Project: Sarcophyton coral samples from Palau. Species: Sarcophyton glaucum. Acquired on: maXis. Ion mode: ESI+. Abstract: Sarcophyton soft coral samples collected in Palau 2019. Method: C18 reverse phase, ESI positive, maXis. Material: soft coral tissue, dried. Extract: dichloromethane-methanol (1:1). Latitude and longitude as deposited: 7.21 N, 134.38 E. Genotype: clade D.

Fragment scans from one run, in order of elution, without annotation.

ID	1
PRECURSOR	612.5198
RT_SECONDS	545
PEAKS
• 84.9930: 19.3
• 85.9968: 1.2
• 95.0514: 1.6
• 97.0673: 1.7
• 121.0711: 1.7
• 135.0884: 1.3
• 144.0748: 4.2
• 177.1409: 6.2
• 195.1530: 8.2
• 196.1565: 1.5
• 239.2190: 3.9
• 257.2318: 4.4
• 275.2422: 1.5
• 297.1929: 24.9
• 298.1953: 4.6
• 353.1624: 1.0
• 356.2691: 2.8
• 609.4180: 1.8
• 610.4168: 1.5
• 610.5042: 6.6
• 612.5192: 100.0

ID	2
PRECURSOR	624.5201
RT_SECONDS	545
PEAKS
• 477.9840: 4.2
• 540.0040: 11.9
• 558.0144: 4.3
• 622.0286: 100.0
• 624.5198: 27.4

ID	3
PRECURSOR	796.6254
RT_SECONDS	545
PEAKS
• 104.0745: 14.3
• 132.0736: 6.7
• 184.0506: 100.0
• 185.0548: 6.0
• 794.5585: 7.3
• 796.6238: 6.4

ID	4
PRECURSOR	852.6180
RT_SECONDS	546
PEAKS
• 71.0473: 6.0
• 85.0662: 12.6
• 169.1696: 4.1
• 184.0508: 41.8
• 425.2949: 4.8
• 428.3092: 10.0
• 665.5853: 16.5
• 666.5863: 10.6
• 667.6033: 100.0
• 668.6080: 56.1
• 669.6077: 9.8
• 687.4814: 16.3
• 688.4801: 4.3
• 849.5807: 5.5
• 849.7333: 4.9
• 850.6318: 6.2
• 850.7083: 6.9

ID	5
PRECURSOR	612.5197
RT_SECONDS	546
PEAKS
• 83.0496: 1.0
• 84.9930: 20.5
• 85.9966: 1.0
• 95.0519: 1.3
• 97.0675: 2.1
• 109.0691: 1.3
• 111.0856: 1.2
• 121.0717: 1.7
• 123.0874: 1.4
• 135.0886: 1.2
• 144.0748: 4.2
• 153.1378: 1.1
• 171.0422: 1.3
• 177.1411: 6.3
• 178.1435: 1.4
• 195.1530: 8.0
• 196.1556: 1.3
• 239.2197: 4.1
• 257.2314: 4.2
• 275.2425: 1.2
• 297.1926: 24.8
• 298.1957: 4.9
• 355.1785: 1.3
• 356.2704: 2.7
• 609.4143: 1.7
• 610.4183: 1.2
• 610.5048: 4.5
• 612.5197: 100.0

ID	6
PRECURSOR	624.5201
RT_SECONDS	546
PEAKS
• 477.9841: 4.5
• 540.0040: 10.9
• 622.0289: 100.0
• 624.5199: 25.0

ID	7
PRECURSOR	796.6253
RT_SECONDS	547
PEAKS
• 104.0747: 10.4
• 132.0740: 5.2
• 184.0509: 100.0
• 185.0545: 6.6
• 796.6257: 7.9

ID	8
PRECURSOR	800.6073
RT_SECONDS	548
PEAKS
• 104.0745: 19.6
• 132.0740: 7.5
• 184.0507: 67.1
• 185.0544: 8.6
• 797.6308: 3.5
• 800.6070: 100.0

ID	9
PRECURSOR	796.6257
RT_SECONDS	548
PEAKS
• 104.0742: 6.5
• 184.0506: 100.0
• 185.0540: 5.9
• 796.6244: 7.1

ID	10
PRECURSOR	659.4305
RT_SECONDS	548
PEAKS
• 109.0693: 1.2
• 233.1328: 1.2
• 262.2369: 1.3
• 299.1510: 2.2
• 301.1611: 1.3
• 327.1821: 1.1
• 327.2174: 1.6
• 339.1862: 1.4
• 341.1975: 5.5
• 342.2009: 1.1
• 343.1773: 1.3
• 353.1638: 1.6
• 355.1776: 21.9
• 356.1801: 4.6
• 357.1907: 2.2
• 371.1732: 5.3
• 372.1801: 1.8
• 373.1863: 1.1
• 383.2463: 1.1
• 401.2182: 1.3
• 516.4723: 1.2
• 518.4874: 1.8
• 519.4929: 1.1
• 534.4882: 2.3
• 538.5168: 2.4
• 555.4026: 2.7
• 556.4014: 1.1
• 627.4238: 7.3
• 628.4263: 4.0
• 631.4273: 1.6
• 641.4384: 1.1
• 656.4592: 1.7
• 656.5466: 8.4
• 657.4348: 10.6
• 657.5469: 5.4
• 659.4290: 100.0

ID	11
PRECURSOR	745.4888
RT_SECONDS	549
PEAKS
• 184.0507: 31.2
• 185.0543: 1.8
• 309.2282: 1.4
• 355.1750: 1.6
• 493.2732: 23.5
• 494.2781: 6.2
• 745.4890: 100.0

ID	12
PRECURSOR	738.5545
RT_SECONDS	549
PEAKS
• 95.0517: 11.4
• 109.0699: 13.6
• 119.0546: 9.2
• 123.0875: 11.2
• 133.0730: 8.2
• 135.0883: 8.5
• 182.0350: 8.5
• 184.0511: 17.7
• 231.1938: 10.0
• 243.1946: 35.2
• 260.2213: 100.0
• 261.2243: 21.2
• 263.2203: 14.4
• 278.2319: 24.0
• 280.2487: 67.0
• 281.2523: 10.7
• 293.2701: 12.9
• 309.2292: 32.3
• 361.2657: 17.7
• 362.2953: 10.8
• 376.3130: 32.7
• 377.3137: 11.3
• 394.3227: 24.6
• 494.4701: 13.0
• 510.4637: 16.5
• 511.4680: 9.3
• 522.4657: 34.5
• 523.4675: 14.0
• 540.4737: 33.6
• 541.4803: 13.1
• 558.4865: 48.6
• 559.4869: 21.6
• 619.3956: 12.9
• 720.5381: 12.6
• 736.5515: 8.2
• 738.5547: 8.4
